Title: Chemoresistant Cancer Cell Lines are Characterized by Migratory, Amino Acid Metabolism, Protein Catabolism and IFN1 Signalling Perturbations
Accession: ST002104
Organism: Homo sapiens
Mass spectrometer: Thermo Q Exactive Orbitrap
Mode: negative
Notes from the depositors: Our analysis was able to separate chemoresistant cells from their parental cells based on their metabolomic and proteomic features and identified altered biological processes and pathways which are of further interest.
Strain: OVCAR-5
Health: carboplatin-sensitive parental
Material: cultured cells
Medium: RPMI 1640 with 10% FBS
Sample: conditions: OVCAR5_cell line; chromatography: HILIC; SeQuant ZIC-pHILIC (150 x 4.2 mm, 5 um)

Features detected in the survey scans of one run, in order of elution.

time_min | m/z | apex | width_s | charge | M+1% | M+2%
14.36 | 170.054 | 4.9e5 | 12 | - | - | -
14.36 | 400.896 | 4.8e5 | 15 | - | - | -
14.36 | 188.905 | 4.6e5 | 5 | - | - | -
14.36 | 362.891 | 4.6e5 | 37 | - | - | -
14.36 | 92.067 | 2.9e5 | 59 | - | - | -
14.37 | 908.706 | 2.3e6 | 28 | - | - | -
14.37 | 341.992 | 2.2e6 | 11 | - | - | -
14.37 | 613.799 | 1.5e6 | 37 | - | - | -
14.37 | 403.965 | 1.2e6 | 11 | - | - | -
14.37 | 1036.651 | 1.1e6 | 26 | - | - | -
14.37 | 495.840 | 1.1e6 | 31 | - | - | -
14.37 | 435.399 | 8.5e5 | 14 | - | - | -
14.37 | 593.909 | 7.9e5 | 12 | - | - | -
14.37 | 539.391 | 6.7e5 | 13 | - | - | -
14.37 | 977.772 | 5.0e5 | 6 | - | - | -
14.37 | 403.989 | 4.9e5 | 10 | - | - | -
14.37 | 563.889 | 4.7e5 | 8 | - | - | -
14.37 | 162.974 | 4.6e5 | 12 | - | - | -
14.39 | 179.056 | 2.7e6 | 13 | - | - | -
14.39 | 363.973 | 2.3e6 | 11 | - | - | -
14.39 | 236.026 | 2.1e6 | 10 | - | - | -
14.39 | 188.056 | 1.3e6 | 11 | - | - | -
14.39 | 320.009 | 1.1e6 | 8 | - | - | -
14.39 | 441.863 | 9.8e5 | 44 | - | - | -
14.39 | 379.888 | 7.5e5 | 40 | - | - | -
14.39 | 547.826 | 6.6e5 | 18 | - | - | -
14.39 | 123.061 | 5.6e5 | 13 | - | - | -
14.39 | 113.024 | 4.7e5 | 14 | - | - | -
14.40 | 425.973 | 1.4e6 | 8 | - | - | -
14.40 | 615.915 | 8.5e5 | 13 | - | - | -
14.40 | 575.897 | 6.5e5 | 12 | - | - | -
14.40 | 719.763 | 6.4e5 | 14 | - | - | -
14.40 | 119.035 | 5.9e5 | 13 | - | - | -
14.40 | 548.826 | 5.5e5 | 26 | - | - | -
14.40 | 91.638 | 5.2e5 | 7 | - | - | -
14.40 | 369.988 | 4.5e5 | 14 | - | - | -
14.40 | 413.960 | 3.7e5 | 6 | - | - | -
14.40 | 201.038 | 3.6e5 | 10 | - | - | -
14.42 | 92.927 | 1.7e6 | 5 | - | - | -
14.42 | 134.847 | 9.8e5 | 9 | - | - | -
14.42 | 386.445 | 8.3e5 | 14 | - | - | -
14.42 | 344.453 | 8.2e5 | 10 | - | - | -
14.42 | 439.426 | 7.7e5 | 10 | - | - | -
14.42 | 333.462 | 7.3e5 | 13 | - | - | -
14.42 | 864.720 | 7.3e5 | 29 | - | - | -
14.42 | 860.699 | 7.1e5 | 15 | - | - | -
14.42 | 188.957 | 6.4e5 | 8 | - | - | -
14.42 | 492.408 | 5.8e5 | 12 | - | - | -
14.42 | 236.758 | 5.5e5 | 13 | - | - | -
14.42 | 132.888 | 5.4e5 | 12 | - | - | -
14.42 | 389.972 | 5.4e5 | 9 | - | - | -
14.42 | 190.018 | 4.8e5 | 9 | - | - | -
14.42 | 298.027 | 4.2e5 | 8 | - | - | -
14.42 | 132.882 | 4.1e5 | 14 | - | - | -
14.42 | 714.752 | 4.0e5 | 6 | - | - | -
14.43 | 232.764 | 1.7e6 | 14 | - | - | -
14.43 | 210.002 | 9.5e5 | 8 | - | - | -
14.43 | 230.766 | 8.9e5 | 12 | - | - | -
14.43 | 561.968 | 8.8e5 | 13 | - | - | -
14.43 | 188.009 | 8.2e5 | 11 | - | - | -
14.43 | 375.453 | 8.1e5 | 11 | - | - | -
14.43 | 513.829 | 7.9e5 | 14 | - | - | -
14.43 | 420.402 | 7.2e5 | 8 | - | - | -
14.43 | 481.417 | 6.6e5 | 12 | - | - | -
14.43 | 285.989 | 6.2e5 | 10 | - | - | -
14.43 | 421.930 | 6.0e5 | 10 | - | - | -
14.43 | 272.937 | 4.5e5 | 13 | - | - | -
14.43 | 435.943 | 4.0e5 | 10 | - | - | -
14.43 | 394.003 | 3.4e5 | 7 | - | - | -
14.45 | 758.751 | 1.8e6 | 15 | - | - | -
14.45 | 188.020 | 1.7e6 | 10 | - | - | -
14.45 | 456.004 | 1.3e6 | 14 | - | - | -
14.45 | 315.967 | 9.7e5 | 10 | - | - | -
14.45 | 202.033 | 8.2e5 | 14 | - | - | -
14.45 | 608.795 | 7.3e5 | 13 | - | - | -
14.45 | 502.838 | 7.0e5 | 9 | - | - | -
14.45 | 180.025 | 6.4e5 | 8 | - | - | -
14.45 | 449.856 | 5.8e5 | 13 | - | - | -
14.45 | 249.995 | 5.3e5 | 7 | - | - | -
14.45 | 166.039 | 5.0e5 | 5 | - | - | -
14.45 | 392.878 | 4.8e5 | 9 | - | - | -
14.45 | 312.894 | 4.7e5 | 17 | - | - | -
14.45 | 182.930 | 4.4e5 | 9 | - | - | -
14.45 | 189.025 | 4.4e5 | 6 | - | - | -
14.45 | 505.911 | 4.1e5 | 7 | - | - | -
14.45 | 101.024 | 4.0e5 | 15 | - | - | -
14.45 | 140.033 | 3.8e5 | 11 | - | - | -
14.46 | 152.534 | 2.6e6 | 12 | 2 | 15 | -
14.46 | 161.045 | 1.4e6 | 15 | - | - | -
14.46 | 158.043 | 8.5e5 | 13 | - | - | -
14.46 | 397.860 | 8.1e5 | 14 | - | - | -
14.46 | 176.009 | 7.6e5 | 10 | - | - | -
14.46 | 96.922 | 7.3e5 | 4 | - | - | -
14.46 | 555.811 | 6.9e5 | 13 | - | - | -
14.46 | 583.950 | 6.8e5 | 10 | - | - | -
14.46 | 407.865 | 6.0e5 | 10 | - | - | -
14.46 | 480.854 | 5.7e5 | 12 | - | - | -
14.46 | 641.775 | 5.7e5 | 7 | - | - | -
14.46 | 491.847 | 4.9e5 | 10 | - | - | -
14.46 | 645.950 | 4.5e5 | 5 | - | - | -
14.46 | 457.925 | 4.3e5 | 10 | - | - | -
14.46 | 586.820 | 4.1e5 | 8 | - | - | -
14.46 | 661.772 | 4.0e5 | 8 | - | - | -
14.46 | 306.057 | 4.0e5 | 15 | - | - | -
14.46 | 401.842 | 3.4e5 | 6 | - | - | -
14.48 | 376.864 | 2.8e6 | 15 | - | - | -
14.48 | 351.961 | 8.2e5 | 9 | - | - | -
14.48 | 428.436 | 7.8e5 | 13 | - | - | -
14.48 | 434.022 | 7.0e5 | 14 | - | - | -
14.48 | 127.051 | 6.8e5 | 12 | - | - | -
14.48 | 132.848 | 6.7e5 | 5 | - | - | -
14.48 | 134.973 | 6.7e5 | 15 | - | - | -
14.48 | 245.997 | 6.0e5 | 14 | - | - | -
14.48 | 457.416 | 3.8e5 | 9 | - | - | -
14.49 | 372.021 | 2.2e6 | 14 | - | - | -
14.49 | 487.305 | 1.4e6 | 53 | - | - | -
14.49 | 377.863 | 1.4e6 | 17 | - | - | -
14.49 | 477.986 | 1.2e6 | 11 | - | - | -
14.49 | 520.826 | 8.1e5 | 20 | - | - | -
14.49 | 407.998 | 7.0e5 | 15 | - | - | -
14.49 | 367.993 | 6.9e5 | 18 | - | - | -
14.49 | 539.986 | 6.6e5 | 10 | - | - | -
14.49 | 522.824 | 4.3e5 | 6 | - | - | -
14.49 | 126.903 | 2.6e5 | 9 | - | - | -
14.51 | 396.860 | 2.1e6 | 14 | - | - | -
14.51 | 542.807 | 1.3e6 | 15 | - | - | -
14.51 | 406.842 | 1.3e6 | 15 | - | - | -
14.51 | 425.840 | 9.7e5 | 14 | - | - | -
14.51 | 426.839 | 7.3e5 | 17 | - | - | -
14.51 | 437.844 | 6.6e5 | 14 | - | - | -
14.51 | 134.851 | 6.3e5 | 15 | - | - | -
14.51 | 388.013 | 5.7e5 | 13 | - | - | -
14.51 | 299.879 | 5.2e5 | 6 | - | - | -
14.51 | 479.822 | 4.6e5 | 10 | - | - | -
14.51 | 412.040 | 4.5e5 | 13 | - | - | -
14.52 | 373.856 | 1.4e6 | 15 | - | - | -
14.52 | 323.883 | 1.4e6 | 9 | - | - | -
14.52 | 176.825 | 7.9e5 | 12 | - | - | -
14.52 | 489.826 | 7.5e5 | 7 | - | - | -
14.52 | 459.828 | 7.4e5 | 18 | - | - | -
14.52 | 415.423 | 6.7e5 | 10 | - | - | -
14.52 | 197.001 | 5.9e5 | 10 | - | - | -
14.52 | 429.980 | 5.2e5 | 5 | - | - | -
14.52 | 448.834 | 4.6e5 | 10 | - | - | -
14.52 | 404.432 | 4.2e5 | 11 | - | - | -
14.52 | 544.832 | 3.1e5 | 6 | - | - | -
14.54 | 418.855 | 1.4e6 | 15 | - | - | -
14.54 | 344.877 | 1.2e6 | 15 | - | - | -
14.54 | 157.036 | 9.7e5 | 15 | - | - | -
14.54 | 565.791 | 6.1e5 | 11 | - | - | -
14.54 | 471.838 | 5.5e5 | 10 | - | - | -
14.54 | 513.329 | 5.2e5 | 9 | - | - | -
14.54 | 472.821 | 5.1e5 | 18 | - | - | -
14.54 | 538.778 | 4.7e5 | 6 | - | - | -
14.55 | 372.858 | 2.0e6 | 17 | - | - | -
14.55 | 438.841 | 1.4e6 | 17 | - | - | -
14.55 | 319.876 | 1.3e6 | 17 | - | - | -
14.55 | 478.823 | 8.7e5 | 15 | - | - | -
14.55 | 364.035 | 7.7e5 | 15 | - | - | -
14.55 | 365.873 | 6.9e5 | 16 | 1 | 36 | -
14.55 | 395.852 | 6.2e5 | 21 | - | - | -
14.55 | 1152.566 | 4.7e5 | 10 | - | - | -
14.55 | 476.814 | 4.1e5 | 18 | - | - | -
14.55 | 90.028 | 3.3e5 | 9 | - | - | -
14.55 | 284.983 | 2.9e5 | 10 | - | - | -
14.57 | 500.815 | 2.5e6 | 17 | 1 | 30 | -
14.57 | 405.844 | 2.1e6 | 15 | - | - | -
14.57 | 710.746 | 1.9e6 | 19 | - | - | -
14.57 | 386.016 | 1.3e6 | 15 | - | - | -
14.57 | 508.803 | 7.4e5 | 18 | - | - | -
14.57 | 712.744 | 7.2e5 | 17 | - | - | -
14.57 | 154.062 | 6.4e5 | 14 | - | - | -
14.57 | 778.716 | 5.8e5 | 21 | - | - | -
14.57 | 424.831 | 5.4e5 | 12 | - | - | -
14.57 | 393.858 | 5.4e5 | 20 | - | - | -
14.57 | 672.753 | 5.2e5 | 12 | - | - | -
14.57 | 443.975 | 4.8e5 | 15 | - | - | -
14.57 | 173.831 | 4.7e5 | 10 | - | - | -
14.57 | 485.797 | 3.5e5 | 15 | - | - | -
14.58 | 816.710 | 1.3e6 | 13 | - | - | -
14.58 | 435.821 | 1.3e6 | 16 | - | - | -
14.58 | 320.874 | 1.0e6 | 20 | - | - | -
14.58 | 349.853 | 7.6e5 | 22 | - | - | -
14.58 | 1046.602 | 7.4e5 | 15 | - | - | -
14.58 | 447.834 | 6.6e5 | 13 | - | - | -
14.58 | 529.797 | 5.8e5 | 12 | - | - | -
14.58 | 590.768 | 5.0e5 | 11 | - | - | -
14.58 | 1048.601 | 4.9e5 | 11 | - | - | -
14.58 | 308.898 | 4.2e5 | 15 | - | - | -
14.58 | 589.759 | 4.1e5 | 9 | - | - | -
14.60 | 604.781 | 2.4e6 | 18 | - | - | -
14.60 | 670.754 | 1.2e6 | 19 | - | - | -
14.60 | 834.676 | 7.9e5 | 15 | - | - | -
14.60 | 423.832 | 6.8e5 | 15 | - | - | -
14.60 | 836.674 | 5.9e5 | 19 | - | - | -
14.60 | 419.855 | 5.5e5 | 14 | - | - | -
14.60 | 818.709 | 5.0e5 | 14 | - | - | -
14.61 | 381.841 | 1.7e6 | 18 | - | - | -
14.61 | 402.835 | 1.2e6 | 16 | - | - | -
14.61 | 454.816 | 1.1e6 | 16 | - | - | -
14.61 | 134.882 | 9.0e5 | 17 | - | - | -
14.61 | 537.781 | 7.1e5 | 15 | - | - | -
14.61 | 370.850 | 6.0e5 | 12 | - | - | -
14.61 | 379.832 | 5.7e5 | 14 | - | - | -
14.63 | 353.862 | 1.5e6 | 18 | - | - | -
14.63 | 566.789 | 1.5e6 | 21 | - | - | -
14.63 | 145.999 | 1.2e6 | 11 | - | - | -
14.63 | 487.805 | 1.2e6 | 12 | - | - | -
14.63 | 776.718 | 1.2e6 | 18 | - | - | -
14.63 | 606.780 | 1.1e6 | 15 | - | - | -
14.63 | 128.033 | 9.5e5 | 10 | - | - | -
14.63 | 477.813 | 6.9e5 | 9 | - | - | -
14.63 | 403.835 | 6.3e5 | 8 | - | - | -
14.63 | 341.871 | 5.1e5 | 13 | - | - | -
14.63 | 228.919 | 4.6e5 | 10 | - | - | -
14.63 | 451.327 | 4.4e5 | 6 | - | - | -
14.63 | 474.818 | 3.8e5 | 13 | - | - | -
14.63 | 436.819 | 3.4e5 | 6 | - | - | -
14.63 | 770.702 | 3.4e5 | 10 | - | - | -
14.64 | 431.815 | 1.6e6 | 15 | - | - | -
14.64 | 493.780 | 1.5e6 | 15 | - | - | -
14.64 | 434.823 | 1.4e6 | 17 | - | - | -
14.64 | 546.762 | 7.3e5 | 18 | - | - | -
14.64 | 507.800 | 6.0e5 | 13 | - | - | -
14.64 | 768.706 | 5.9e5 | 15 | - | - | -
14.64 | 212.015 | 5.0e5 | 7 | - | - | -
14.64 | 534.773 | 4.6e5 | 12 | - | - | -
14.64 | 172.022 | 4.3e5 | 7 | - | - | -
14.64 | 246.911 | 4.2e5 | 40 | - | - | -
14.64 | 147.996 | 3.6e5 | 7 | - | - | -
14.66 | 382.839 | 2.3e6 | 16 | - | - | -
14.66 | 411.819 | 1.9e6 | 18 | - | - | -
14.66 | 662.740 | 1.7e6 | 18 | - | - | -
14.66 | 730.710 | 1.1e6 | 14 | - | - | -
14.66 | 464.800 | 1.1e6 | 14 | - | - | -
14.66 | 513.776 | 1.0e6 | 6 | - | - | -
14.66 | 455.818 | 9.8e5 | 16 | - | - | -
14.66 | 484.797 | 9.6e5 | 13 | - | - | -
14.66 | 463.802 | 9.5e5 | 15 | - | - | -
14.66 | 140.939 | 4.0e5 | 13 | - | - | -
14.66 | 588.751 | 3.2e5 | 8 | - | - | -
14.67 | 488.804 | 1.2e6 | 13 | - | - | -
14.67 | 401.838 | 1.1e6 | 17 | - | - | -
14.67 | 439.799 | 1.1e6 | 17 | - | - | -
14.67 | 523.757 | 8.4e5 | 7 | - | - | -
14.67 | 383.838 | 7.9e5 | 21 | - | - | -
14.67 | 233.997 | 5.2e5 | 7 | - | - | -
14.67 | 359.836 | 4.8e5 | 15 | - | - | -
14.69 | 624.745 | 1.5e6 | 19 | - | - | -
14.69 | 728.712 | 1.3e6 | 21 | - | - | -
14.69 | 430.815 | 1.0e6 | 19 | - | - | -
14.69 | 438.789 | 8.5e5 | 6 | - | - | -
14.69 | 482.789 | 7.2e5 | 8 | - | - | -
14.69 | 453.811 | 6.7e5 | 16 | - | - | -
14.69 | 543.755 | 5.0e5 | 14 | - | - | -
14.69 | 882.682 | 4.8e5 | 19 | - | - | -
14.69 | 520.781 | 4.6e5 | 9 | - | - | -
14.69 | 299.880 | 3.4e5 | 6 | - | - | -
14.70 | 357.838 | 7.0e5 | 16 | - | - | -
14.70 | 506.795 | 6.7e5 | 21 | - | - | -
14.70 | 287.893 | 5.9e5 | 22 | - | - | -
14.70 | 181.929 | 5.4e5 | 29 | - | - | -
14.70 | 536.774 | 4.9e5 | 5 | - | - | -
14.70 | 263.134 | 3.2e5 | 5 | - | - | -
14.72 | 440.798 | 1.7e6 | 19 | - | - | -
14.72 | 377.835 | 8.4e5 | 17 | - | - | -
14.72 | 492.781 | 8.1e5 | 8 | - | - | -
14.72 | 459.795 | 7.9e5 | 16 | - | - | -
14.72 | 575.743 | 7.2e5 | 22 | - | - | -
14.72 | 535.772 | 5.0e5 | 16 | - | - | -
14.73 | 432.814 | 8.1e5 | 16 | - | - | -
14.73 | 459.788 | 6.5e5 | 11 | - | - | -
14.73 | 182.930 | 4.3e5 | 17 | - | - | -
14.73 | 442.795 | 3.8e5 | 5 | - | - | -
14.73 | 590.688 | 3.4e5 | 4 | - | - | -
14.73 | 724.695 | 3.2e5 | 9 | - | - | -
14.75 | 572.731 | 6.0e5 | 10 | - | - | -
14.75 | 571.735 | 5.6e5 | 9 | - | - | -
14.75 | 465.799 | 5.1e5 | 15 | - | - | -
14.75 | 361.804 | 3.8e5 | 6 | - | - | -
14.75 | 545.762 | 3.4e5 | 8 | - | - | -
14.76 | 519.751 | 6.9e5 | 16 | - | - | -
14.76 | 505.794 | 4.5e5 | 12 | - | - | -
14.76 | 684.703 | 4.4e5 | 14 | - | - | -
14.76 | 284.872 | 3.9e5 | 5 | - | - | -
14.76 | 576.684 | 3.3e5 | 6 | - | - | -
14.78 | 360.806 | 6.4e5 | 16 | - | - | -
14.78 | 98.974 | 6.1e5 | 30 | - | - | -
14.78 | 428.809 | 5.2e5 | 18 | - | - | -
14.78 | 788.665 | 5.1e5 | 7 | - | - | -
14.78 | 305.858 | 4.6e5 | 19 | - | - | -
14.78 | 389.812 | 3.8e5 | 12 | - | - | -
14.78 | 470.807 | 3.7e5 | 8 | - | - | -
14.78 | 257.854 | 3.5e5 | 16 | - | - | -
14.80 | 261.137 | 8.7e5 | 22 | - | - | -
14.80 | 358.837 | 7.7e5 | 20 | - | - | -
14.80 | 488.769 | 6.7e5 | 17 | - | - | -
14.80 | 580.717 | 5.5e5 | 7 | - | - | -
14.80 | 732.650 | 5.1e5 | 19 | - | - | -
14.80 | 604.727 | 4.7e5 | 16 | - | - | -
14.80 | 355.829 | 4.6e5 | 12 | - | - | -
14.80 | 702.610 | 4.5e5 | 6 | - | - | -
14.80 | 192.885 | 4.0e5 | 12 | - | - | -
14.80 | 532.776 | 3.5e5 | 10 | - | - | -
14.80 | 648.645 | 3.5e5 | 6 | - | - | -
14.81 | 686.641 | 4.8e5 | 7 | - | - | -
14.81 | 517.748 | 4.5e5 | 7 | - | - | -
14.83 | 557.714 | 8.0e5 | 25 | - | - | -
14.83 | 418.764 | 7.0e5 | 12 | - | - | -
14.83 | 630.685 | 5.2e5 | 6 | - | - | -
14.83 | 497.757 | 5.0e5 | 5 | - | - | -
14.83 | 132.925 | 4.1e5 | 17 | - | - | -
14.83 | 340.833 | 3.8e5 | 11 | - | - | -
14.84 | 538.687 | 2.3e6 | 38 | - | - | -
14.84 | 272.842 | 1.8e6 | 31 | - | - | -
14.84 | 312.787 | 1.6e6 | 28 | - | - | -
14.84 | 270.845 | 1.4e6 | 27 | - | - | -
14.84 | 416.754 | 1.4e6 | 49 | - | - | -
14.84 | 578.678 | 1.1e6 | 35 | - | - | -
14.84 | 432.723 | 9.2e5 | 45 | - | - | -
14.84 | 324.762 | 8.7e5 | 18 | - | - | -
14.84 | 646.649 | 7.9e5 | 33 | - | - | -
14.84 | 534.710 | 6.5e5 | 25 | - | - | -
14.84 | 694.654 | 5.9e5 | 18 | - | - | -
14.84 | 514.773 | 5.5e5 | 17 | - | - | -
14.84 | 550.738 | 5.2e5 | 15 | - | - | -
14.84 | 126.998 | 4.6e5 | 12 | - | - | -
14.86 | 234.869 | 2.0e6 | 28 | - | - | -
14.86 | 214.836 | 1.4e6 | 24 | - | - | -
14.86 | 421.772 | 1.4e6 | 34 | - | - | -
14.86 | 442.767 | 1.1e6 | 27 | - | - | -
14.86 | 532.672 | 1.0e6 | 28 | - | - | -
14.86 | 492.679 | 8.3e5 | 25 | - | - | -
14.86 | 427.747 | 6.5e5 | 23 | - | - | -
14.86 | 117.967 | 6.0e5 | 12 | - | - | -
14.86 | 92.938 | 5.5e5 | 9 | - | - | -
14.86 | 92.917 | 4.6e5 | 8 | - | - | -
14.86 | 385.807 | 4.0e5 | 6 | - | - | -
14.86 | 308.898 | 3.7e5 | 6 | - | - | -
14.87 | 530.674 | 7.7e5 | 38 | - | - | -
14.87 | 368.789 | 6.7e5 | 27 | - | - | -
14.87 | 397.769 | 5.9e5 | 19 | - | - | -
14.87 | 528.676 | 5.4e5 | 18 | - | - | -
14.87 | 417.767 | 5.4e5 | 28 | - | - | -
14.87 | 140.939 | 4.1e5 | 7 | - | - | -
14.89 | 326.759 | 1.2e6 | 23 | - | - | -
14.89 | 626.684 | 1.1e6 | 15 | - | - | -
14.89 | 274.839 | 9.5e5 | 23 | - | - | -
14.89 | 500.723 | 7.6e5 | 16 | - | - | -
14.89 | 216.036 | 6.8e5 | 27 | - | - | -
14.89 | 169.031 | 5.8e5 | 9 | - | - | -
14.89 | 556.714 | 5.5e5 | 7 | - | - | -
14.89 | 676.689 | 5.3e5 | 16 | - | - | -
14.89 | 428.745 | 4.9e5 | 11 | - | - | -
14.89 | 594.648 | 4.3e5 | 10 | - | - | -
14.89 | 202.895 | 3.5e5 | 8 | - | - | -
14.90 | 328.756 | 1.1e6 | 21 | - | - | -
14.90 | 598.643 | 1.1e6 | 27 | - | - | -
14.90 | 596.646 | 1.1e6 | 30 | - | - | -
14.90 | 516.706 | 8.2e5 | 17 | - | - | -
14.90 | 550.638 | 5.6e5 | 24 | - | - | -
14.90 | 552.634 | 3.8e5 | 16 | - | - | -
14.92 | 388.787 | 6.4e5 | 35 | - | - | -
14.92 | 237.126 | 5.3e5 | 35 | - | - | -
14.92 | 509.708 | 5.0e5 | 12 | - | - | -
14.92 | 132.915 | 4.2e5 | 27 | - | - | -
14.93 | 396.842 | 2.1e6 | 24 | - | - | -
14.93 | 236.866 | 1.9e6 | 28 | - | - | -
14.93 | 285.942 | 1.9e6 | 12 | - | - | -
14.93 | 125.001 | 1.3e6 | 33 | - | - | -
14.93 | 447.868 | 9.7e5 | 12 | - | - | -
14.93 | 325.934 | 7.7e5 | 10 | - | - | -
14.93 | 505.826 | 6.4e5 | 10 | - | - | -
14.93 | 145.062 | 6.2e5 | 13 | - | - | -
14.93 | 399.862 | 5.5e5 | 11 | - | - | -
14.93 | 441.852 | 5.5e5 | 6 | - | - | -
14.93 | 319.921 | 5.2e5 | 9 | - | - | -
14.93 | 497.871 | 4.2e5 | 13 | - | - | -
14.93 | 446.744 | 4.2e5 | 6 | - | - | -
14.95 | 254.829 | 2.7e6 | 33 | - | - | -
14.95 | 128.035 | 2.4e6 | 13 | - | - | -
14.95 | 265.979 | 1.9e6 | 12 | - | - | -
14.95 | 379.956 | 1.8e6 | 12 | - | - | -
14.95 | 272.795 | 1.6e6 | 25 | - | - | -
14.95 | 343.900 | 1.6e6 | 11 | - | - | -
14.95 | 391.906 | 9.8e5 | 10 | - | - | -
14.95 | 429.902 | 8.7e5 | 13 | - | - | -
14.95 | 263.960 | 8.4e5 | 8 | - | - | -
14.95 | 196.023 | 7.8e5 | 12 | - | - | -
14.95 | 484.723 | 7.2e5 | 39 | - | - | -
14.95 | 156.877 | 6.6e5 | 18 | - | - | -
14.95 | 345.897 | 6.5e5 | 5 | - | - | -
14.95 | 294.824 | 6.3e5 | 22 | - | - | -
14.95 | 456.725 | 5.7e5 | 9 | - | - | -
14.95 | 499.811 | 5.3e5 | 8 | - | - | -
14.95 | 684.643 | 5.2e5 | 20 | - | - | -
14.95 | 555.828 | 5.1e5 | 11 | - | - | -
14.95 | 457.725 | 5.0e5 | 11 | - | - | -
14.95 | 252.010 | 4.8e5 | 7 | - | - | -
14.95 | 613.790 | 3.7e5 | 8 | - | - | -
